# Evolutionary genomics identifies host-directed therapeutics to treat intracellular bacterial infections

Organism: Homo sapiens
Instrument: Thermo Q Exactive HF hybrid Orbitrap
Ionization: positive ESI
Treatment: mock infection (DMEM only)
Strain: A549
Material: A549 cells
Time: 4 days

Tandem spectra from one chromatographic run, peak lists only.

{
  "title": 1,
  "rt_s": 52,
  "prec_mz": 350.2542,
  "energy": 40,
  "ions": [[88.113, 14], [105.074, 56], [107.053, 16], [109.032, 15], [133.105, 71], [171.120, 100], [218.159, 21], [301.787, 26], [350.256, 36]]
}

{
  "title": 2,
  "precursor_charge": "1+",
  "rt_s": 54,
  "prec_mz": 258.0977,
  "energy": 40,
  "ions": [[58.066, 8], [93.058, 12], [106.066, 40], [122.905, 5], [258.097, 100]]
}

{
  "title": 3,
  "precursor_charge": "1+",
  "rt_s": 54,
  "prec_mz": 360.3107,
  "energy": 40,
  "ions": [[52.057, 42], [54.919, 47], [160.197, 45], [301.800, 100]]
}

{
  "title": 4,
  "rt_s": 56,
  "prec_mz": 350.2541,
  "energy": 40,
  "ions": [[82.107, 16], [89.060, 14], [105.074, 91], [107.053, 20], [133.105, 92], [135.084, 30], [171.120, 100], [218.157, 18], [301.779, 28], [301.814, 21], [333.278, 15], [350.255, 32]]
}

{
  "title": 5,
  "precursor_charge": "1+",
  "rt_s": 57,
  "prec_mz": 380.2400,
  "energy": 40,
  "ions": [[72.037, 3], [86.040, 3], [88.113, 100], [325.701, 3]]
}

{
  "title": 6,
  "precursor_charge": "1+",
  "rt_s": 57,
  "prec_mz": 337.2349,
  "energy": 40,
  "ions": [[67.055, 8], [67.988, 6], [120.023, 8], [301.797, 17], [337.235, 100]]
}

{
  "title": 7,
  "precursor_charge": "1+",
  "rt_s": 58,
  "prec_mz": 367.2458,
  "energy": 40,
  "ions": [[62.884, 5], [74.097, 8], [79.075, 5], [109.925, 5], [301.809, 6], [367.245, 100]]
}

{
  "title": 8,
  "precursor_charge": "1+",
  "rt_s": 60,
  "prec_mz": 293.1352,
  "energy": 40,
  "ions": [[57.071, 100], [101.061, 39], [156.139, 73], [161.183, 11]]
}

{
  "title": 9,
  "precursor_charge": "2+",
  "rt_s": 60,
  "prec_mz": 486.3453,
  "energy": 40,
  "ions": [[71.087, 21], [73.030, 23], [78.593, 15], [88.113, 46], [89.060, 100], [90.405, 16], [120.784, 15], [133.086, 31], [133.591, 18], [177.112, 24], [276.872, 17], [301.783, 32], [552.286, 17], [820.900, 18]]
}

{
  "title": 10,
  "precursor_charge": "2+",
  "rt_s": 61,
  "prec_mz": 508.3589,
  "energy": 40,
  "ions": [[71.086, 24], [82.211, 18], [85.102, 22], [89.061, 100], [128.880, 19], [133.087, 54], [138.133, 20], [177.112, 33], [184.074, 45], [221.139, 25], [301.800, 56], [441.573, 20], [975.822, 24]]
}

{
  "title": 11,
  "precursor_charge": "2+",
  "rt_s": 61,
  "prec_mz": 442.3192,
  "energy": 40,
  "ions": [[71.087, 22], [73.029, 20], [83.356, 13], [89.061, 100], [102.128, 18], [133.086, 36], [162.267, 14], [301.797, 16], [320.924, 15], [550.409, 14]]
}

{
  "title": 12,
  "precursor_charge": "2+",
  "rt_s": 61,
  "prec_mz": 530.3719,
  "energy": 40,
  "ions": [[85.142, 38], [88.114, 34], [89.061, 100], [120.048, 32], [154.991, 31], [160.483, 35], [301.788, 58], [605.640, 41], [813.622, 39]]
}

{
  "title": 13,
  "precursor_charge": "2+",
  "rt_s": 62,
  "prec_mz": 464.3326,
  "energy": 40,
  "ions": [[71.086, 32], [72.305, 11], [73.029, 13], [89.061, 100], [102.068, 16], [124.082, 14], [132.204, 13], [133.087, 49], [146.694, 11], [177.113, 20], [202.403, 13], [215.200, 15], [221.140, 18], [249.991, 12], [301.787, 64]]
}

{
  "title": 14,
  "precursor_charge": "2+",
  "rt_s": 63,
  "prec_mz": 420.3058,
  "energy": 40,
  "ions": [[61.393, 25], [71.086, 30], [73.029, 27], [89.061, 100], [133.086, 39], [146.345, 24], [167.109, 25], [171.139, 49], [189.450, 25], [217.121, 25], [301.780, 50], [684.450, 26]]
}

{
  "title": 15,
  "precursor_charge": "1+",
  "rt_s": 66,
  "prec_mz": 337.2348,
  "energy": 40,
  "ions": [[80.950, 9], [257.115, 8], [266.734, 7], [301.794, 23], [337.235, 100]]
}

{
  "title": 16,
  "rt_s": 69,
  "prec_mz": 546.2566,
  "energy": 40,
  "ions": [[83.094, 5], [86.097, 24], [88.063, 4], [124.938, 64], [125.000, 13], [131.027, 4], [142.948, 11], [167.980, 37], [184.074, 88], [185.076, 7], [185.991, 16], [207.998, 9], [301.794, 12], [485.203, 13], [546.257, 100]]
}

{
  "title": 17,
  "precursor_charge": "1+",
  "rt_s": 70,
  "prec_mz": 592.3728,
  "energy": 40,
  "ions": [[76.892, 44], [89.061, 100], [99.117, 42], [120.833, 39], [184.074, 71], [190.781, 35], [266.021, 39], [301.780, 67], [495.390, 76]]
}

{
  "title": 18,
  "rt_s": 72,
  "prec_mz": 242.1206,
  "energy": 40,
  "ions": [[93.058, 6], [106.066, 65], [196.080, 6], [214.090, 7], [242.121, 100]]
}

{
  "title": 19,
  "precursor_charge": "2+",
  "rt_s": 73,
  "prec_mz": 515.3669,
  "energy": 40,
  "ions": [[73.029, 19], [73.066, 10], [85.102, 15], [87.045, 14], [89.061, 100], [107.731, 7], [108.956, 7], [115.127, 8], [115.541, 7], [133.086, 38], [158.430, 7], [163.006, 8], [177.113, 20], [184.072, 7], [199.125, 9], [207.053, 7], [215.428, 8], [221.139, 13], [232.927, 8], [301.782, 23]]
}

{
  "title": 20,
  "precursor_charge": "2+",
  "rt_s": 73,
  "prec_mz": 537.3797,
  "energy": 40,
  "ions": [[77.093, 12], [85.101, 14], [89.061, 100], [89.979, 11], [124.891, 11], [133.087, 42], [163.760, 13], [177.113, 29], [205.506, 13], [253.771, 12], [301.808, 18]]
}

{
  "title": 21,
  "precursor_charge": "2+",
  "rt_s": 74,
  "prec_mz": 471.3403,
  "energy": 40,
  "ions": [[71.087, 18], [73.029, 17], [80.056, 6], [85.102, 23], [87.045, 12], [89.060, 100], [107.055, 5], [117.093, 6], [132.726, 5], [133.086, 41], [177.112, 25], [199.127, 8], [221.139, 12], [287.735, 5], [301.801, 7], [589.997, 6], [742.267, 5], [763.372, 5]]
}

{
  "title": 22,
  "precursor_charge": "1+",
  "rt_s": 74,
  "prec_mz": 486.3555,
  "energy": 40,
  "ions": [[88.113, 100], [301.798, 3]]
}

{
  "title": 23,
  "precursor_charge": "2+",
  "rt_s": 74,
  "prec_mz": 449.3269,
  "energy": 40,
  "ions": [[71.087, 22], [73.029, 24], [85.102, 16], [86.624, 5], [87.045, 13], [89.060, 100], [117.091, 8], [133.086, 40], [134.355, 6], [150.361, 5], [151.335, 6], [151.923, 5], [155.099, 6], [177.113, 24], [199.126, 14], [205.356, 5], [221.139, 14], [268.199, 5], [362.219, 8]]
}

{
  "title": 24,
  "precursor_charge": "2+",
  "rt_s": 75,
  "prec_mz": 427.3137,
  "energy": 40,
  "ions": [[71.087, 15], [73.029, 19], [73.066, 7], [74.621, 6], [84.132, 5], [85.102, 19], [87.045, 11], [89.061, 100], [102.068, 6], [107.442, 5], [124.082, 5], [133.086, 36], [169.114, 6], [177.113, 17], [199.125, 8], [221.139, 11], [267.846, 5], [301.798, 18], [340.212, 6], [478.189, 5]]
}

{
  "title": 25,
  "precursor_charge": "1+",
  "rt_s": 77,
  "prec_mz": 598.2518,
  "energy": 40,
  "ions": [[53.907, 19], [124.939, 27], [167.980, 37], [244.935, 15], [301.781, 18], [487.225, 26], [530.252, 20], [598.255, 100]]
}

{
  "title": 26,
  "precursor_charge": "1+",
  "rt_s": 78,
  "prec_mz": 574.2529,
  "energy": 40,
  "ions": [[60.082, 6], [86.097, 14], [89.061, 11], [90.978, 16], [124.938, 20], [125.001, 9], [133.086, 4], [167.980, 29], [176.993, 8], [184.074, 38], [184.092, 5], [185.078, 15], [186.078, 6], [226.022, 8], [285.747, 4], [301.802, 4], [463.224, 21], [485.203, 7], [506.263, 5], [528.249, 19], [574.253, 100]]
}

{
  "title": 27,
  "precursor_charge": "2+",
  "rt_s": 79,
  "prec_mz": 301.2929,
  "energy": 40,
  "ions": [[55.055, 6], [56.051, 8], [67.055, 5], [69.071, 7], [79.055, 3], [81.071, 4], [83.086, 5], [95.086, 4], [106.066, 6], [107.069, 4], [253.271, 10], [265.272, 4], [283.283, 100]]
}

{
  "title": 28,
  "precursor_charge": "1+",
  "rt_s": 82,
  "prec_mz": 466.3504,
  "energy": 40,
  "ions": [[86.097, 41], [104.108, 27], [125.000, 28], [184.074, 20], [301.797, 22], [376.319, 26], [466.346, 100]]
}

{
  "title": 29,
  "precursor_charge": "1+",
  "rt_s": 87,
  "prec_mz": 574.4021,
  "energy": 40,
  "ions": [[88.113, 100]]
}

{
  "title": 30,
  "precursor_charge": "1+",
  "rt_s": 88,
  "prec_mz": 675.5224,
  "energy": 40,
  "ions": [[60.082, 6], [88.113, 68], [102.128, 100]]
}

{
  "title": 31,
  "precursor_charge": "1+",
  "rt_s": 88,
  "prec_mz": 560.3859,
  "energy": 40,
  "ions": [[57.071, 5], [74.097, 100]]
}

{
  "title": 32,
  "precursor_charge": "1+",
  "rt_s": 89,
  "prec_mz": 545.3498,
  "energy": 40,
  "ions": [[59.061, 100]]
}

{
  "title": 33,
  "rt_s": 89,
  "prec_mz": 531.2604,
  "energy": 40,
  "ions": [[59.027, 3], [59.031, 2], [64.914, 2], [86.097, 3], [138.013, 2], [184.074, 3], [185.077, 3], [263.048, 3], [285.926, 2], [301.805, 3], [515.229, 4], [531.261, 100]]
}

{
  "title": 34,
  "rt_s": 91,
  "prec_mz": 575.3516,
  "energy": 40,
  "ions": [[88.113, 100], [89.116, 17], [184.074, 8]]
}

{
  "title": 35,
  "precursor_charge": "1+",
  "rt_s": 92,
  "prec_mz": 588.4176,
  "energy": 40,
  "ions": [[60.082, 6], [85.102, 9], [102.128, 100]]
}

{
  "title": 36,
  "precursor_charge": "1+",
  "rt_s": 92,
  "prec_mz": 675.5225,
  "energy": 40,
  "ions": [[60.082, 8], [88.113, 70], [102.128, 100]]
}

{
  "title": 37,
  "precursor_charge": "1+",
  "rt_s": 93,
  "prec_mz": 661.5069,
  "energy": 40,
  "ions": [[74.097, 5], [88.113, 100], [102.128, 10]]
}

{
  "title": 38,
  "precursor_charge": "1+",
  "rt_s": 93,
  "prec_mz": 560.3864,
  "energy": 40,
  "ions": [[57.071, 5], [74.097, 100]]
}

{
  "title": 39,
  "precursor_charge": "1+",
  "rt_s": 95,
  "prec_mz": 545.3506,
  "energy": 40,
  "ions": [[59.061, 100], [301.794, 3]]
}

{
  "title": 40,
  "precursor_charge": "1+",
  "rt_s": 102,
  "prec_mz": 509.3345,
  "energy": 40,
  "ions": [[120.967, 11], [148.157, 9], [155.830, 9], [157.965, 11], [185.189, 12], [195.004, 10], [301.813, 22], [346.335, 23], [403.295, 9], [448.283, 23], [466.292, 100]]
}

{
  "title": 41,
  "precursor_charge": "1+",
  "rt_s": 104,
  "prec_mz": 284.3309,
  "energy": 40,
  "ions": [[57.071, 5], [58.066, 2], [60.045, 3], [60.082, 20], [67.055, 2], [69.071, 2], [71.086, 3], [81.071, 3], [85.102, 1], [95.086, 3], [109.102, 1], [200.014, 1], [249.206, 1], [266.282, 1], [284.331, 100]]
}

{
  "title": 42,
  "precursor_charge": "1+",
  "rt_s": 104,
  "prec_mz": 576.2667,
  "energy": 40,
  "ions": [[54.977, 5], [60.082, 7], [81.909, 5], [90.978, 11], [102.128, 100], [124.938, 11], [145.951, 5], [167.869, 5], [167.980, 15], [243.975, 5], [262.754, 5], [301.800, 11], [465.238, 9], [530.261, 12], [552.856, 5], [576.268, 53]]
}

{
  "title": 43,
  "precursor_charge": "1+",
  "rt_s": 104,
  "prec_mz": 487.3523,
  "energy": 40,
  "ions": [[57.071, 26], [59.090, 16], [62.061, 20], [215.230, 21], [263.047, 39], [301.785, 62], [319.109, 27], [346.332, 100], [375.171, 51]]
}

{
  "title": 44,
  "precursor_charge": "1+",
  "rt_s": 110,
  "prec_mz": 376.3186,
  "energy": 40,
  "ions": [[66.016, 5], [260.934, 5], [301.780, 10], [301.814, 7], [376.320, 100]]
}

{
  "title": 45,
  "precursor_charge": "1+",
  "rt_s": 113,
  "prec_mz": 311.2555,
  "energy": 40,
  "ions": [[80.284, 10], [95.292, 8], [116.336, 10], [211.108, 8], [301.803, 18], [311.257, 100]]
}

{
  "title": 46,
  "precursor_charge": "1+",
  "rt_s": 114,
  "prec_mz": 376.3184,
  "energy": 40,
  "ions": [[119.668, 4], [216.330, 6], [301.793, 15], [376.320, 100]]
}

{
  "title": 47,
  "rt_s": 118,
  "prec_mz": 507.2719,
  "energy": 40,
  "ions": [[63.075, 1], [86.097, 2], [87.101, 2], [104.108, 2], [125.000, 3], [184.074, 2], [301.789, 3], [343.901, 2], [507.273, 100]]
}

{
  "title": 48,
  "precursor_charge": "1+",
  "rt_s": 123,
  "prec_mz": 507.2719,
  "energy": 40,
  "ions": [[86.097, 5], [104.108, 5], [125.000, 4], [129.019, 2], [289.074, 2], [301.783, 7], [308.824, 2], [436.148, 2], [507.273, 100]]
}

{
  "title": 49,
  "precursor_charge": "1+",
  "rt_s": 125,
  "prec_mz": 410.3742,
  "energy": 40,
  "ions": [[59.061, 100], [65.964, 4], [74.097, 5], [301.792, 7]]
}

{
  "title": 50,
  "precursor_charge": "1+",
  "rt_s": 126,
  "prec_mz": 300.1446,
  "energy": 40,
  "ions": [[93.058, 7], [106.066, 43], [240.835, 2], [282.315, 4], [300.145, 100]]
}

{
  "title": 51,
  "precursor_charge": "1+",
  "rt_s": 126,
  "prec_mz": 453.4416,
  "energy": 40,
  "ions": [[59.201, 5], [62.676, 5], [89.061, 9], [102.128, 100], [150.781, 5], [221.499, 5], [262.531, 5], [301.802, 8], [412.526, 6]]
}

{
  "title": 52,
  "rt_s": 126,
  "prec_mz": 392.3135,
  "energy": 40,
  "ions": [[69.035, 13], [113.060, 100], [149.024, 5], [262.178, 26], [301.786, 5], [392.315, 5]]
}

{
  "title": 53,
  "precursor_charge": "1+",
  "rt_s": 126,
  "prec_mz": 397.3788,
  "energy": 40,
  "ions": [[81.071, 51], [95.086, 49], [109.102, 47], [112.000, 26], [123.117, 33], [177.137, 29], [301.777, 30], [301.809, 44], [335.295, 98], [352.321, 100]]
}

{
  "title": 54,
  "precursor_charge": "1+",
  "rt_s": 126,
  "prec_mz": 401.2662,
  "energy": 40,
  "ions": [[55.985, 11], [136.177, 12], [301.790, 23], [401.266, 100]]
}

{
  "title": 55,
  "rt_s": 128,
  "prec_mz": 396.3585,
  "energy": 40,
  "ions": [[83.974, 74], [154.993, 80], [184.052, 91], [301.800, 100]]
}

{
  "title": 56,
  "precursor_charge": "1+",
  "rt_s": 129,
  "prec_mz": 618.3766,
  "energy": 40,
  "ions": [[66.958, 61], [87.045, 82], [103.040, 58], [255.124, 86], [300.280, 63], [301.800, 100]]
}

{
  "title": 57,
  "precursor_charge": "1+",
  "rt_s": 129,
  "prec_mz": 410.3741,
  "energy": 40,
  "ions": [[59.061, 100], [128.034, 9], [230.983, 4], [301.780, 7]]
}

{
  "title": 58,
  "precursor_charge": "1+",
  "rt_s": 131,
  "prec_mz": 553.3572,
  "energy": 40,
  "ions": [[54.985, 6], [63.055, 5], [81.046, 16], [122.072, 100], [126.038, 10], [207.260, 5], [225.810, 6], [301.798, 21], [431.283, 6], [432.297, 13]]
}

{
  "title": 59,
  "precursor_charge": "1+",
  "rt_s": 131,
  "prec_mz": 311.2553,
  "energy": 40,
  "ions": [[124.094, 6], [171.960, 8], [301.805, 14], [304.989, 7], [311.255, 100]]
}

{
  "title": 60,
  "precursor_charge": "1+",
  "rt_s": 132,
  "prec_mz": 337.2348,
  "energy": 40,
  "ions": [[59.935, 13], [121.149, 18], [301.791, 33], [311.362, 17], [337.234, 100]]
}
